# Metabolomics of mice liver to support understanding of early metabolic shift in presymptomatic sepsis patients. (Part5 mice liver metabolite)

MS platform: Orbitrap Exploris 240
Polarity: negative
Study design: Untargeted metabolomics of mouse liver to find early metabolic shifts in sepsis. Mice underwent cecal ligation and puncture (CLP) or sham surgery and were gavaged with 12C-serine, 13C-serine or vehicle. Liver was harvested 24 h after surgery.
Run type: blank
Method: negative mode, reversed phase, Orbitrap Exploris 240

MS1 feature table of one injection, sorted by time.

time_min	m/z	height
7.03	186.853	2.8e4
7.03	690.694	2.5e4
7.04	102.957	4.0e4
7.04	261.900	3.3e4
7.04	274.960	3.1e4
7.04	208.851	2.9e4
7.04	386.859	2.4e4
7.04	480.793	2.2e4
7.05	223.901	6.9e4
7.05	176.979	3.4e4
7.05	330.827	3.4e4
7.05	157.087	2.3e4
7.05	347.841	2.3e4
7.05	185.082	2.3e4
7.05	146.884	2.3e4
7.06	245.887	7.8e4
7.06	324.007	4.7e4
7.06	136.984	4.1e4
7.06	334.036	3.5e4
7.06	257.905	3.3e4
7.06	302.912	3.2e4
7.06	203.074	2.8e4
7.06	181.853	2.4e4
7.06	278.889	2.3e4
7.07	182.989	6.2e4
7.07	285.080	5.4e4
7.07	219.951	5.4e4
7.07	195.904	4.1e4
7.07	408.789	2.7e4
7.07	143.932	2.5e4
7.07	225.890	2.4e4
7.07	341.804	2.4e4
7.07	190.923	2.4e4
7.07	576.862	2.2e4
7.07	256.921	2.1e4
7.08	247.902	3.3e4
7.08	222.902	2.6e4
7.08	321.841	2.2e4
7.08	215.862	2.1e4
7.10	150.877	8.6e4
